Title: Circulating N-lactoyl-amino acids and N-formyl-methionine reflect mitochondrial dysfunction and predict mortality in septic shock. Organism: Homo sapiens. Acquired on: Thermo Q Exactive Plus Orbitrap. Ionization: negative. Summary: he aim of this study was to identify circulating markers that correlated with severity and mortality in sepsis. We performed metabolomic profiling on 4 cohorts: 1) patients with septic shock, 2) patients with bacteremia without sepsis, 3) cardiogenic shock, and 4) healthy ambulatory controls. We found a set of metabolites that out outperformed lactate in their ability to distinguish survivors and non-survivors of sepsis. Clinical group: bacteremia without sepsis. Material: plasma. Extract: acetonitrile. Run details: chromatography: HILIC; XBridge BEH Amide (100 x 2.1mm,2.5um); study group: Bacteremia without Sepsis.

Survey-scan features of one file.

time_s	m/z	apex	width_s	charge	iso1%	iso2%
163	184.986	3.6e4	20	-	-	-
165	99.009	4.4e5	26	-	-	-
165	269.151	4.0e5	19	1	14	-
165	140.047	2.1e5	12	-	-	-
165	125.036	2.1e5	12	-	-	-
165	117.052	1.9e5	16	-	-	-
165	165.092	1.8e5	24	-	-	-
165	349.202	1.1e5	30	-	-	-
165	221.999	9.3e4	20	-	-	-
165	363.076	7.1e4	14	-	-	-
165	215.990	5.5e4	15	-	-	-
166	133.051	3.1e5	9	-	-	-
166	511.303	1.7e5	20	1	25	-
166	86.981	1.6e5	14	-	-	-
166	117.059	1.6e5	26	-	-	-
166	227.087	1.5e5	16	-	-	-
166	86.970	1.3e5	26	-	-	-
166	203.027	8.6e4	18	-	-	-
166	484.284	8.2e4	24	-	-	-
166	203.043	7.9e4	10	-	-	-
166	466.253	6.9e4	47	-	-	-
166	228.028	6.3e4	19	-	-	-
166	317.099	5.9e4	11	-	-	-
166	151.997	5.3e4	25	-	-	-
166	243.105	3.8e4	15	-	-	-
166	349.243	3.6e4	16	-	-	-
167	197.007	7.5e5	19	-	-	-
167	257.078	5.4e5	12	1	10	-
167	128.035	2.0e5	29	-	-	-
167	117.013	1.1e5	9	-	-	-
167	144.967	1.0e5	23	-	-	-
167	345.094	8.2e4	10	-	-	-
167	144.111	4.7e4	23	-	-	-
167	117.063	4.5e4	18	-	-	-
167	117.041	4.4e4	19	-	-	-
168	200.017	5.1e5	19	-	-	-
168	145.026	9.5e4	21	-	-	-
168	117.061	7.1e4	19	-	-	-
168	497.178	5.9e4	9	-	-	-
168	157.051	5.5e4	20	-	-	-
168	339.002	3.5e4	5	-	-	-
168	233.104	3.3e4	8	-	-	-
170	129.019	7.8e5	6	-	-	-
170	320.074	3.1e5	11	1	13	-
170	465.249	2.2e5	48	-	-	-
170	155.071	6.5e4	31	-	-	-
170	199.038	6.1e4	11	-	-	-
170	210.089	4.4e4	10	-	-	-
170	310.015	4.0e4	15	-	-	-
170	73.041	3.6e4	20	-	-	-
171	143.108	5.6e5	23	-	-	-
171	90.022	1.0e5	13	-	-	-
171	196.048	8.4e4	13	-	-	-
171	212.981	8.1e4	16	-	-	-
171	198.010	5.7e4	18	-	-	-
171	349.091	5.6e4	11	-	-	-
171	229.002	5.5e4	20	-	-	-
171	239.105	4.7e4	16	-	-	-
171	230.064	3.7e4	15	-	-	-
171	147.978	3.2e4	25	-	-	-
172	227.054	1.2e5	16	-	-	-
172	163.061	6.1e4	11	-	-	-
172	436.136	6.1e4	8	-	-	-
172	132.075	5.2e4	21	-	-	-
172	281.124	4.6e4	10	-	-	-
172	239.083	3.5e4	19	-	-	-
173	300.040	8.9e4	24	-	-	-
173	263.029	8.5e4	16	-	-	-
173	175.098	4.7e4	20	-	-	-
173	288.049	4.0e4	15	-	-	-
173	171.986	3.7e4	19	-	-	-
173	119.068	3.1e4	19	-	-	-
175	117.052	1.6e5	6	-	-	-
176	131.071	5.7e5	24	-	-	-
176	186.041	2.9e5	16	-	-	-
176	74.025	9.0e4	20	-	-	-
176	506.265	7.5e4	23	-	-	-
176	220.017	5.9e4	11	-	-	-
176	90.048	4.5e4	14	-	-	-
176	533.285	3.9e4	18	-	-	-
176	178.045	3.4e4	21	-	-	-
177	127.001	2.3e5	30	-	-	-
177	199.059	9.2e4	18	-	-	-
177	200.033	8.1e4	16	-	-	-
177	217.089	7.6e4	9	-	-	-
177	108.046	4.6e4	24	-	-	-
177	508.263	3.3e4	18	-	-	-
178	111.009	1.5e5	29	-	-	-
178	151.061	9.7e4	9	-	-	-
178	152.047	5.8e4	11	-	-	-
180	341.111	1.4e5	11	1	16	-
180	320.066	8.7e4	10	-	-	-
180	347.085	3.2e4	10	-	-	-
181	284.089	4.5e5	11	1	12	-
181	149.047	2.1e5	10	-	-	-
181	317.066	2.0e5	11	1	13	29
181	134.047	1.2e5	27	-	-	-
181	344.085	7.4e4	9	-	-	-
181	196.976	5.2e4	43	-	-	-
181	324.095	4.0e4	8	-	-	-
182	124.002	2.1e5	26	-	-	-
182	393.122	1.2e5	9	1	20	-
182	106.041	6.6e4	31	-	-	-
182	203.033	5.7e4	8	-	-	-
182	216.034	4.3e4	10	-	-	-
182	281.089	4.3e4	18	-	-	-
182	275.997	3.8e4	10	-	-	-
182	343.078	3.4e4	16	-	-	-
182	182.989	3.4e4	21	-	-	-
184	161.046	4.0e5	66	-	-	-
184	390.148	3.6e5	10	1	20	-
184	147.066	2.9e5	29	1	8	-
184	177.040	2.4e5	12	-	-	-
184	146.966	1.6e5	18	-	-	-
184	261.075	1.3e5	21	-	-	-
184	392.127	7.4e4	9	-	-	-
184	266.028	6.9e4	10	-	-	-
184	373.132	5.4e4	10	-	-	-
184	262.000	4.6e4	11	-	-	-
184	84.029	4.2e4	35	-	-	-
184	330.126	3.8e4	9	-	-	-
184	359.099	3.6e4	6	-	-	-
185	263.054	7.2e4	9	-	-	-
185	181.010	6.2e4	10	-	-	-
185	509.276	3.4e4	10	-	-	-
185	223.020	3.3e4	14	-	-	-
185	321.096	3.2e4	18	-	-	-
186	422.121	1.2e5	6	-	-	-
186	192.990	8.0e4	7	-	-	-
186	483.162	6.2e4	5	-	-	-
186	236.010	5.8e4	18	-	-	-
187	306.058	6.6e5	10	1	11	-
187	421.093	1.4e5	6	-	-	-
187	435.090	1.2e5	6	-	-	-
187	74.962	6.3e4	9	-	-	-
187	297.051	6.1e4	10	-	-	-
187	121.944	5.8e4	10	-	-	-
187	245.130	5.3e4	9	-	-	-
189	142.066	2.8e5	11	-	-	-
189	119.947	1.5e5	6	-	-	-
189	239.010	1.5e5	6	-	-	-
189	123.056	3.8e4	34	-	-	-
190	186.056	6.0e5	11	1	10	-
190	213.017	5.5e5	17	-	-	-
190	286.925	3.6e5	8	-	-	-
190	425.121	3.5e5	8	1	26	-
190	215.014	1.9e5	20	-	-	-
190	250.949	1.5e5	8	-	-	-
190	202.072	1.4e5	13	-	-	-
190	147.030	1.4e5	15	-	-	-
190	339.051	1.1e5	6	1	28	-
190	281.106	1.1e5	7	-	-	-
190	252.946	8.1e4	7	-	-	-
190	159.103	7.3e4	23	-	-	-
190	324.986	6.0e4	7	-	-	-
190	322.988	4.8e4	8	-	-	-
190	198.840	4.2e4	14	-	-	-
190	77.015	3.3e4	31	-	-	-
191	85.030	5.4e5	15	-	-	-
191	96.922	5.0e5	6	-	-	-
191	294.993	3.4e5	14	-	-	-
191	288.922	3.1e5	8	-	-	-
191	303.083	2.1e5	10	-	-	-
191	443.075	1.6e5	6	-	-	-
191	112.047	1.5e5	4	-	-	-
191	581.241	1.2e5	32	-	-	-
191	290.919	1.1e5	9	-	-	-
191	92.026	1.1e5	35	-	-	-
191	293.998	9.3e4	13	-	-	-
191	211.098	8.9e4	15	-	-	-
191	195.087	8.0e4	8	-	-	-
191	320.164	5.6e4	5	-	-	-
191	220.065	4.6e4	7	-	-	-
191	171.832	3.9e4	8	-	-	-
192	117.019	7.8e5	6	-	-	-
192	171.008	4.0e5	7	-	-	-
192	144.045	3.7e5	8	-	-	-
192	152.035	1.3e5	9	-	-	-
192	246.044	9.8e4	12	-	-	-
192	82.030	7.2e4	12	-	-	-
192	169.834	7.0e4	16	-	-	-
192	315.164	6.8e4	7	-	-	-
192	83.014	5.0e4	9	-	-	-
192	187.134	3.5e4	8	-	-	-
193	150.887	6.6e5	14	-	-	-
193	280.037	6.2e5	9	-	-	-
193	98.025	5.7e5	22	-	-	-
193	110.025	3.6e5	9	-	-	-
193	135.895	3.5e5	16	-	-	-
193	281.020	2.1e5	9	-	-	-
193	281.023	1.9e5	8	-	-	-
193	282.033	1.7e5	8	-	-	-
193	200.057	1.7e5	9	-	-	-
193	245.139	1.5e5	12	-	-	-
193	476.183	1.2e5	14	1	29	-
193	236.057	1.1e5	14	-	-	-
193	204.066	9.2e4	14	-	-	-
193	244.060	9.2e4	8	-	-	-
193	281.191	8.8e4	7	-	-	-
193	368.099	8.6e4	16	-	-	-
193	467.139	6.8e4	12	-	-	-
193	248.097	6.8e4	16	-	-	-
193	281.115	6.6e4	8	-	-	-
193	70.261	6.6e4	8	-	-	-
193	835.029	6.4e4	6	-	-	-
193	291.075	6.4e4	10	-	-	-
193	153.031	5.8e4	12	-	-	-
193	340.737	5.4e4	12	-	-	-
193	131.024	5.1e4	11	-	-	-
193	118.970	4.4e4	21	-	-	-
193	213.041	4.0e4	9	-	-	-
194	170.997	3.0e5	12	-	-	-
194	134.061	2.8e5	11	-	-	-
194	130.023	2.7e5	20	-	-	-
194	214.028	2.6e5	9	-	-	-
194	204.030	2.1e5	14	-	-	-
194	181.041	1.4e5	15	-	-	-
194	197.032	1.2e5	9	-	-	-
194	503.117	1.2e5	9	-	-	-
194	280.878	1.1e5	9	-	-	-
194	110.036	1.0e5	12	-	-	-
194	383.013	1.0e5	7	-	-	-
194	140.035	9.4e4	9	-	-	-
194	167.837	9.3e4	13	-	-	-
194	132.868	9.3e4	40	-	-	-
194	216.025	9.2e4	8	-	-	-
194	168.858	8.8e4	13	-	-	-
194	140.047	8.6e4	42	-	-	-
194	342.078	7.8e4	13	-	-	-
194	135.971	7.6e4	38	-	-	-
194	196.843	7.4e4	16	-	-	-
194	495.118	7.2e4	5	-	-	-
194	239.040	6.5e4	6	-	-	-
194	442.677	6.0e4	10	-	-	-
194	373.102	5.6e4	12	-	-	-
194	180.067	5.5e4	13	-	-	-
194	446.671	5.3e4	9	-	-	-
194	271.083	3.9e4	6	-	-	-
194	132.954	3.9e4	14	-	-	-
196	268.801	7.5e5	12	-	-	-
196	484.284	5.9e5	12	1	33	32
196	208.845	3.2e5	13	-	-	-
196	366.103	2.8e5	15	-	-	-
196	154.881	2.6e5	14	-	-	-
196	142.015	2.2e5	13	-	-	-
196	342.734	1.2e5	13	-	-	-
196	122.976	1.2e5	13	-	-	-
196	162.023	1.0e5	14	-	-	-
196	402.214	9.7e4	12	-	-	-
196	168.078	8.7e4	9	-	-	-
196	167.108	8.1e4	13	-	-	-
196	288.770	8.0e4	12	-	-	-
196	228.813	7.5e4	10	-	-	-
196	277.096	6.4e4	13	-	-	-
196	246.992	6.2e4	11	-	-	-
196	279.098	6.2e4	9	-	-	-
196	388.713	6.1e4	10	-	-	-
196	273.057	6.0e4	12	-	-	-
196	199.002	6.0e4	14	-	-	-
196	173.057	5.8e4	15	-	-	-
196	214.837	5.5e4	12	-	-	-
196	240.029	4.3e4	10	-	-	-
197	152.884	7.2e5	14	-	-	-
197	263.064	6.7e5	13	-	-	-
197	270.798	5.3e5	12	-	-	-
197	221.030	5.3e5	14	1	11	-
197	266.804	4.8e5	13	-	-	-
197	311.071	4.5e5	14	1	14	-
197	108.902	4.3e5	20	-	-	-
197	210.842	4.0e5	13	-	-	-
197	98.967	3.5e5	13	-	-	-
197	71.014	3.5e5	15	-	-	-
197	284.775	2.4e5	13	-	-	-
197	326.759	2.4e5	13	-	-	-
197	328.757	2.3e5	12	-	-	-
197	293.176	2.1e5	16	-	-	-
197	257.078	2.1e5	9	-	-	-
197	286.772	1.8e5	12	-	-	-
197	282.778	1.8e5	12	-	-	-
197	261.008	1.7e5	15	-	-	-
197	167.002	1.6e5	19	-	-	-
197	257.043	1.4e5	14	-	-	-
197	219.037	1.3e5	14	-	-	-
197	344.730	1.1e5	12	-	-	-
197	137.892	1.1e5	18	-	-	-
197	204.055	1.1e5	8	-	-	-
197	267.109	1.0e5	9	-	-	-
197	330.754	9.8e4	9	-	-	-
197	300.068	9.5e4	14	-	-	-
197	243.028	9.3e4	10	-	-	-
197	444.674	8.8e4	9	-	-	-
197	271.041	8.4e4	12	-	-	-
197	351.218	8.3e4	8	-	-	-
197	460.648	8.1e4	9	-	-	-
197	166.861	7.9e4	14	-	-	-
197	292.071	7.5e4	10	-	-	-
197	208.062	7.0e4	13	-	-	-
197	329.161	6.7e4	9	-	-	-
197	151.113	5.8e4	11	-	-	-
197	526.248	5.7e4	6	-	-	-
197	327.067	5.3e4	13	-	-	-
197	199.007	5.1e4	16	-	-	-
197	95.953	4.9e4	11	-	-	-
197	462.645	4.7e4	8	-	-	-
197	300.749	4.6e4	11	-	-	-
197	442.142	3.8e4	11	-	-	-
198	217.027	6.5e5	10	1	10	38
198	255.135	5.7e5	14	1	16	-
198	161.009	5.6e5	14	-	-	-
198	245.061	3.7e5	9	-	-	-
198	212.840	2.8e5	12	-	-	-
198	149.045	2.3e5	12	-	-	-
198	181.044	2.1e5	12	-	-	-
198	261.087	2.0e5	8	-	-	-
198	272.796	1.8e5	10	-	-	-
198	132.900	1.5e5	18	-	-	-
198	211.061	1.4e5	15	-	-	-
198	257.151	1.4e5	12	-	-	-
198	222.077	1.3e5	12	-	-	-
198	145.014	1.3e5	15	-	-	-
198	384.719	1.1e5	12	-	-	-
198	324.762	1.1e5	13	-	-	-
198	275.036	1.1e5	14	-	-	-
198	226.816	1.1e5	13	-	-	-
198	386.716	9.8e4	12	-	-	-
198	224.819	8.7e4	8	-	-	-
198	400.692	8.4e4	9	-	-	-
198	173.968	7.8e4	7	-	-	-
198	402.689	7.1e4	12	-	-	-
198	250.072	7.0e4	14	-	-	-
198	270.044	6.0e4	10	-	-	-
198	531.273	5.9e4	10	-	-	-
198	346.728	5.8e4	9	-	-	-
198	123.902	5.2e4	19	-	-	-
198	383.099	5.1e4	11	-	-	-
198	129.031	4.6e4	17	-	-	-
198	520.603	4.6e4	7	-	-	-
198	233.025	4.6e4	7	-	-	-
199	188.093	6.1e5	15	1	11	-
199	195.103	5.1e5	12	1	13	-
199	258.992	4.7e5	16	1	11	-
199	110.899	2.9e5	14	-	-	-
199	495.297	2.9e5	16	1	29	-
199	174.964	2.5e5	8	-	-	-
199	173.004	2.5e5	14	-	-	-
199	149.025	2.3e5	8	-	-	-
199	265.061	2.2e5	13	-	-	-
199	182.028	2.1e5	15	-	-	-
199	115.004	1.3e5	18	-	-	-
199	329.152	1.2e5	12	-	-	-
199	184.008	1.1e5	11	-	-	-
199	244.138	1.1e5	8	-	-	-
199	231.028	1.1e5	14	-	-	-
199	176.961	9.7e4	9	-	-	-
199	175.001	9.6e4	10	-	-	-
199	313.120	9.4e4	13	-	-	-
199	339.109	9.3e4	7	-	-	-
199	90.010	8.1e4	43	-	-	-
199	398.104	8.0e4	16	-	-	-
199	156.067	7.9e4	13	-	-	-
199	186.077	7.5e4	14	-	-	-
199	138.056	7.3e4	14	-	-	-
199	151.022	6.5e4	8	-	-	-
199	259.040	5.9e4	12	-	-	-
199	216.088	5.9e4	16	-	-	-
199	98.949	5.8e4	13	-	-	-
199	118.918	5.2e4	7	-	-	-
199	385.151	5.2e4	11	-	-	-
199	192.070	4.8e4	8	-	-	-
199	262.060	4.6e4	12	-	-	-
199	165.030	4.5e4	6	-	-	-
199	149.072	4.5e4	8	-	-	-
199	582.244	4.4e4	37	-	-	-
199	283.109	4.1e4	6	-	-	-
199	488.193	4.0e4	13	-	-	-
200	163.040	5.9e5	12	1	15	-
200	135.045	5.7e5	12	1	12	-
200	158.003	5.0e5	8	-	-	-
200	528.264	4.3e5	8	1	30	-
200	315.042	3.7e5	16	1	11	-
200	197.046	3.7e5	11	-	-	-
200	220.971	3.7e5	12	-	-	-
200	200.035	2.5e5	7	-	-	-
200	143.035	2.3e5	18	-	-	-
200	175.025	2.1e5	18	-	-	-
200	199.038	1.9e5	7	-	-	-
200	343.995	1.9e5	18	-	-	-
200	159.030	1.9e5	24	-	-	-
200	220.062	1.7e5	9	-	-	-
200	134.037	1.7e5	11	-	-	-
200	158.939	1.6e5	18	-	-	-
200	249.088	1.6e5	13	1	20	-
200	267.135	1.6e5	15	-	-	-
200	363.076	1.5e5	12	-	-	-
200	273.008	1.4e5	9	-	-	-
200	371.105	1.4e5	11	-	-	-
200	172.098	1.4e5	10	-	-	-
200	386.065	1.2e5	19	-	-	-
200	166.984	1.1e5	12	-	-	-
200	215.033	1.0e5	11	-	-	-
